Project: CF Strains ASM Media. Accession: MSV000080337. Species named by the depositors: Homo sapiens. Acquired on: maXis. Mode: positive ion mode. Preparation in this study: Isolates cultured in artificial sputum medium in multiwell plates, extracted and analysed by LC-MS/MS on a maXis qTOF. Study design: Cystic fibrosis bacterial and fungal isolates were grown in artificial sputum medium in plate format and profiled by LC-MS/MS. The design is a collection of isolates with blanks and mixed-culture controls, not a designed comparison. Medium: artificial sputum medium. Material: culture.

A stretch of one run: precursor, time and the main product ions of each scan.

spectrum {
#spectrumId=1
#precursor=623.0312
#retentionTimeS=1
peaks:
623.032; 94.57%
558.016; 44.84%
541.008; 17.10%
540.005; 100.00%
477.988; 36.88%
475.994; 19.43%
455.987; 23.44%
415.972; 11.30%
413.974; 14.41%
393.970; 17.75%
}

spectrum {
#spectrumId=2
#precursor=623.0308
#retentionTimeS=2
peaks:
623.033; 100.00%
558.017; 28.65%
541.010; 16.56%
540.005; 99.75%
477.988; 29.45%
475.996; 20.65%
455.988; 19.71%
415.972; 13.56%
413.979; 12.50%
393.968; 18.70%
}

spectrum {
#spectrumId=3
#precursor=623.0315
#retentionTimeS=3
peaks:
623.032; 100.00%
558.016; 31.12%
541.008; 18.90%
540.005; 99.16%
477.988; 32.83%
475.994; 29.50%
455.986; 19.01%
413.975; 13.89%
393.970; 25.35%
331.954; 15.73%
}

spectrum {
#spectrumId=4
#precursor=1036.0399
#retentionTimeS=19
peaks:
946.015; 6.67%
944.998; 11.77%
943.987; 65.92%
923.010; 16.04%
922.006; 95.26%
175.121; 8.00%
116.070; 100.00%
115.037; 23.54%
114.067; 5.61%
112.896; 9.05%
}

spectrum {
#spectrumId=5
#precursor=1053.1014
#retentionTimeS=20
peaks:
924.018; 8.00%
923.011; 29.13%
922.010; 100.00%
725.717; 2.49%
213.071; 2.23%
170.062; 2.29%
132.102; 14.09%
132.068; 3.67%
130.086; 5.07%
86.095; 3.54%
}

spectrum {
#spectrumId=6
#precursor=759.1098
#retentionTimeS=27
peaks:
643.997; 4.53%
623.036; 29.57%
622.123; 6.98%
622.028; 100.00%
599.260; 7.71%
367.278; 5.71%
204.063; 5.89%
138.092; 19.95%
121.065; 47.41%
}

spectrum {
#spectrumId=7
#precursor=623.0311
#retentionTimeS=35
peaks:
623.031; 100.00%
558.016; 23.22%
541.009; 10.32%
540.006; 79.56%
477.989; 31.68%
475.994; 19.37%
455.984; 19.33%
415.974; 9.15%
413.978; 12.68%
393.970; 19.07%
}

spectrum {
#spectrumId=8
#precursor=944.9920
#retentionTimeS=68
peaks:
944.987; 100.00%
902.955; 39.09%
854.016; 27.82%
848.732; 30.84%
814.954; 31.59%
794.182; 30.84%
787.719; 39.09%
734.871; 39.09%
622.012; 39.09%
175.029; 56.39%
}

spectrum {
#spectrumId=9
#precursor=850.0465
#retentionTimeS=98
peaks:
850.051; 16.27%
809.000; 32.54%
807.995; 100.00%
804.354; 13.28%
758.192; 16.49%
656.981; 8.35%
647.650; 9.64%
628.673; 8.78%
585.866; 9.00%
494.958; 12.63%
}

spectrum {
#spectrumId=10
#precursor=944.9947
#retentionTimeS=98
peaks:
944.992; 90.78%
851.979; 81.56%
777.770; 100.00%
741.585; 70.78%
558.715; 86.15%
541.858; 72.35%
493.297; 70.78%
307.110; 76.93%
211.054; 83.07%
175.118; 72.35%
}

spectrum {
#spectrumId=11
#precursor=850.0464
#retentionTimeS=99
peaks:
808.998; 20.13%
808.002; 100.00%
726.055; 9.56%
670.717; 9.39%
664.866; 9.56%
654.889; 9.23%
280.925; 9.23%
250.002; 10.57%
228.124; 8.89%
131.006; 11.91%
}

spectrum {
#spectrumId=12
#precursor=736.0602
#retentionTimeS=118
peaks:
645.020; 21.67%
644.010; 100.00%
624.856; 9.79%
589.403; 10.00%
463.008; 12.08%
440.686; 10.63%
318.877; 12.08%
250.989; 14.17%
132.990; 10.63%
114.091; 13.54%
}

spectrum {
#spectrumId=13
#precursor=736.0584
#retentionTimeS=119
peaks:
696.007; 12.26%
644.010; 100.00%
518.892; 11.41%
517.859; 11.41%
507.835; 12.05%
491.836; 13.32%
424.132; 12.68%
364.951; 11.41%
249.788; 11.63%
115.041; 17.33%
}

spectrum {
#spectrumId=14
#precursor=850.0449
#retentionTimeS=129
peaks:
813.111; 8.04%
809.002; 22.24%
808.006; 100.00%
744.706; 8.60%
682.875; 9.16%
649.700; 11.21%
620.704; 9.72%
596.767; 10.47%
225.033; 10.28%
135.008; 7.67%
}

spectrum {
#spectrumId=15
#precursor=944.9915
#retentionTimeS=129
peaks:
944.993; 100.00%
886.598; 35.20%
812.737; 34.39%
776.557; 31.20%
739.745; 39.20%
644.103; 56.01%
622.017; 31.20%
325.001; 46.40%
321.149; 30.41%
266.879; 28.79%
}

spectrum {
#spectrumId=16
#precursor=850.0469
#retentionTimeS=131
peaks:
850.051; 11.13%
808.993; 44.97%
808.002; 100.00%
800.975; 10.92%
697.902; 10.06%
628.708; 12.85%
572.880; 12.85%
249.075; 14.34%
226.945; 9.64%
209.046; 11.78%
}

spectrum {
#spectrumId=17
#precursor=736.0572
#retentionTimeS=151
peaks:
646.027; 14.14%
645.008; 15.37%
644.011; 100.00%
622.039; 18.85%
539.815; 11.47%
439.044; 11.68%
341.323; 11.88%
255.126; 11.68%
131.001; 14.76%
115.039; 31.76%
}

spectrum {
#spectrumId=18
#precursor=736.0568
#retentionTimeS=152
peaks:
645.034; 18.49%
645.015; 14.47%
644.811; 11.17%
644.008; 100.00%
622.017; 10.80%
539.496; 10.62%
386.785; 14.47%
360.034; 14.28%
140.067; 13.18%
115.037; 21.24%
}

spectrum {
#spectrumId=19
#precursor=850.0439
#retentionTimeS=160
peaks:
850.044; 33.06%
808.989; 35.13%
808.007; 100.00%
734.585; 12.06%
643.997; 11.02%
641.291; 11.22%
307.211; 12.68%
233.120; 11.64%
231.067; 13.10%
80.949; 13.72%
}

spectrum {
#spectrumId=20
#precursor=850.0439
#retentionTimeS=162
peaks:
850.043; 18.77%
848.420; 8.89%
809.001; 11.07%
807.997; 100.00%
725.128; 10.67%
663.504; 10.28%
643.992; 10.08%
533.846; 10.28%
469.403; 13.44%
393.787; 9.88%
}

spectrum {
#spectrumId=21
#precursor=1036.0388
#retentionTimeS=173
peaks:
944.992; 32.47%
943.996; 100.00%
901.647; 13.78%
728.295; 13.09%
616.462; 14.01%
547.550; 15.42%
526.515; 13.32%
413.270; 18.23%
266.055; 14.95%
128.060; 17.05%
}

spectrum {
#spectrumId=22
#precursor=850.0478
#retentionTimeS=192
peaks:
808.002; 100.00%
727.497; 10.68%
676.998; 12.73%
657.670; 11.50%
644.015; 18.69%
568.687; 11.91%
407.196; 21.15%
355.163; 11.91%
311.165; 11.29%
266.159; 11.91%
}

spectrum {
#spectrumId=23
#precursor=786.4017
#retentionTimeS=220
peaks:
510.279; 20.85%
487.306; 15.70%
487.247; 15.92%
413.232; 13.90%
405.209; 13.67%
374.149; 15.25%
301.158; 14.58%
300.153; 100.00%
203.108; 13.90%
195.114; 14.79%
}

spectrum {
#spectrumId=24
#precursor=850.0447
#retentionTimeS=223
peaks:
809.001; 25.95%
808.106; 13.92%
807.999; 100.00%
559.039; 14.39%
501.008; 14.86%
461.230; 14.62%
458.127; 13.68%
422.230; 13.68%
283.152; 14.39%
179.102; 14.86%
}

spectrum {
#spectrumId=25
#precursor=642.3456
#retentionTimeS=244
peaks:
565.095; 18.38%
549.166; 19.03%
487.254; 20.32%
301.158; 24.84%
300.207; 23.23%
300.157; 100.00%
296.081; 17.10%
282.133; 18.07%
203.101; 17.42%
177.015; 17.42%
}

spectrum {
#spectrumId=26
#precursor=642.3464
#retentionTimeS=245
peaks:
588.883; 29.79%
450.776; 30.22%
413.275; 45.95%
301.154; 39.99%
300.156; 100.00%
297.026; 27.66%
294.152; 31.49%
286.682; 34.03%
258.161; 27.66%
251.160; 28.52%
}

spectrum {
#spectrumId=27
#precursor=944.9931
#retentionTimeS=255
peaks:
944.996; 100.00%
937.750; 69.66%
886.763; 71.93%
774.708; 66.30%
771.833; 61.81%
754.841; 55.04%
662.000; 59.54%
301.155; 56.18%
224.899; 62.94%
218.112; 68.53%
}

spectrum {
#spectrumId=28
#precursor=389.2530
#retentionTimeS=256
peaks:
389.250; 93.65%
387.243; 16.64%
288.074; 12.67%
279.163; 13.46%
261.032; 12.87%
223.046; 14.26%
198.900; 13.27%
184.130; 14.65%
183.061; 15.05%
149.024; 100.00%
}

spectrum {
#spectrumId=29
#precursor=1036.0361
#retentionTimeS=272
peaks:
944.995; 26.20%
944.917; 11.51%
943.993; 100.00%
918.716; 11.51%
918.059; 11.71%
527.011; 14.28%
526.503; 16.66%
486.867; 11.51%
413.269; 31.15%
115.038; 33.52%
}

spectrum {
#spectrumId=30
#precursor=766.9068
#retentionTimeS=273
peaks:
657.356; 19.80%
447.296; 17.74%
301.153; 36.50%
300.156; 100.00%
297.180; 17.22%
249.121; 17.74%
245.120; 19.02%
203.104; 20.83%
173.091; 18.25%
132.102; 19.80%
}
